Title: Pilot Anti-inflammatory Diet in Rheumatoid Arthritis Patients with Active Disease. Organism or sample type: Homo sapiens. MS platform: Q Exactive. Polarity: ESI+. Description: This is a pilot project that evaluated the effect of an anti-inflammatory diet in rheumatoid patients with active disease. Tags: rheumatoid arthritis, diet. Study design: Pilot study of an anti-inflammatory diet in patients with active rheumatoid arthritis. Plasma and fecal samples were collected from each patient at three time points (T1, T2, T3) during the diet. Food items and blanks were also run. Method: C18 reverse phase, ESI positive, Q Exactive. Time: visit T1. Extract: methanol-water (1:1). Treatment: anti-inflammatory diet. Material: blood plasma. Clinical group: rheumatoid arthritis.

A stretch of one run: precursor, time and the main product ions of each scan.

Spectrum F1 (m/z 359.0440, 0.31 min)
62.982 (7), 132.003 (7), 134.019 (3), 138.053 (4), 146.019 (3), 199.991 (14), 204.024 (12), 255.033 (7), 257.048 (6), 269.048 (45), 287.059 (14), 301.038 (12), 315.054 (5), 359.044 (100)

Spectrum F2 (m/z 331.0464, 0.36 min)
56.966 (30), 125.107 (10), 164.023 (10), 181.065 (13), 199.075 (25), 201.054 (7), 217.086 (9), 225.054 (64), 243.065 (61), 261.076 (12), 269.044 (35), 287.055 (94), 305.065 (31), 331.050 (100)

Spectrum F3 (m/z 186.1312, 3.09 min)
61.011 (26), 75.027 (32), 76.954 (9), 77.006 (9), 79.022 (40), 84.960 (14), 93.037 (34), 95.016 (29), 107.052 (6), 145.104 (27), 157.979 (6), 162.905 (8), 163.115 (100), 175.031 (12)

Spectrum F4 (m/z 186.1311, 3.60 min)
61.011 (42), 62.990 (7), 75.027 (27), 77.006 (13), 79.022 (49), 84.960 (6), 93.037 (48), 95.016 (27), 107.053 (15), 121.068 (7), 127.093 (7), 145.104 (31), 163.115 (100), 175.031 (6)

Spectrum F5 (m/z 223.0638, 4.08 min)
51.008 (12), 76.946 (21), 149.023 (16), 177.017 (24), 223.063 (100)

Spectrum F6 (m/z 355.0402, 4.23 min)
115.033 (100), 116.037 (27), 117.028 (85), 118.032 (22), 139.039 (11), 141.012 (29), 142.016 (12), 143.007 (26), 144.011 (8), 234.112 (5), 355.041 (11)

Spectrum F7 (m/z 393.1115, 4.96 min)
84.960 (100), 91.921 (6), 102.971 (14), 172.112 (14), 190.016 (6), 194.115 (99), 264.092 (18), 267.047 (7), 273.865 (6), 274.075 (9), 282.102 (9), 285.056 (8), 377.932 (6), 393.111 (12)

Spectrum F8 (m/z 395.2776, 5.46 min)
52.966 (5), 76.952 (8), 76.956 (14), 82.944 (7), 307.818 (19), 392.362 (7), 395.277 (100)

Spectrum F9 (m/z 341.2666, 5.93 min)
76.962 (7), 80.001 (4), 176.226 (6), 197.221 (5), 307.861 (13), 341.266 (100)

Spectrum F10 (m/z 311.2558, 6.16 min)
76.967 (14), 292.763 (7), 307.878 (12), 311.255 (100)

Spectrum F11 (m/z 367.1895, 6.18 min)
116.972 (30), 116.985 (20), 131.000 (17), 145.016 (21), 158.995 (24), 173.010 (48), 174.990 (55), 177.005 (32), 187.026 (16), 189.005 (53), 203.020 (17), 285.135 (21), 303.146 (100), 321.156 (56)

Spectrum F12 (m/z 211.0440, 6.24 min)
76.961 (5), 76.965 (5), 119.957 (100), 120.965 (5), 137.968 (34), 151.011 (8), 152.006 (62), 168.077 (4), 169.079 (6), 169.984 (8), 187.995 (16)

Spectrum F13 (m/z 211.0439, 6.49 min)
119.957 (100), 137.968 (24), 151.012 (5), 152.007 (38), 168.077 (8), 169.081 (6), 169.984 (8), 187.995 (12)

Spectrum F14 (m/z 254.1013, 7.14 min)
74.008 (12), 122.838 (12), 152.007 (16), 195.013 (100), 254.101 (61)

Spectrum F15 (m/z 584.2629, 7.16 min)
211.086 (6), 227.118 (10), 269.104 (5), 271.107 (6), 286.131 (38), 299.139 (100), 584.262 (6)

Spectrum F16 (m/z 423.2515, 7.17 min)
116.972 (25), 116.985 (21), 158.995 (27), 173.011 (51), 174.990 (56), 177.006 (40), 185.011 (17), 187.026 (21), 189.005 (78), 199.026 (20), 203.021 (29), 341.198 (53), 359.209 (100), 377.219 (45)

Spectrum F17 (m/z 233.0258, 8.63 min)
62.018 (4), 76.957 (7), 87.978 (47), 104.009 (100), 105.004 (13), 147.014 (27), 148.087 (5), 150.066 (12)

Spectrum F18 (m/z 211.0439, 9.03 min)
66.003 (6), 66.885 (4), 76.952 (7), 119.958 (7), 151.011 (22), 152.006 (100), 168.076 (5), 169.080 (8), 170.030 (26)

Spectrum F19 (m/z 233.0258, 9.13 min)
83.061 (5), 87.978 (43), 104.009 (100), 105.004 (11), 107.086 (4), 147.014 (30), 150.066 (12), 151.070 (5)

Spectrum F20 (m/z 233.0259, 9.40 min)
65.019 (5), 65.081 (5), 76.938 (9), 83.061 (7), 87.978 (67), 104.009 (100), 105.004 (19), 112.008 (5), 147.014 (27), 150.066 (14), 151.069 (10)

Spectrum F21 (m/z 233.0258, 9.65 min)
76.940 (4), 83.061 (6), 87.978 (50), 104.009 (100), 105.004 (17), 147.014 (24), 150.066 (16), 177.014 (5)

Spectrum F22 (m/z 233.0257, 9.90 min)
76.934 (6), 80.079 (5), 83.061 (7), 87.977 (50), 104.009 (100), 105.004 (12), 142.074 (6), 147.014 (27), 150.067 (10), 151.070 (5), 155.051 (4)
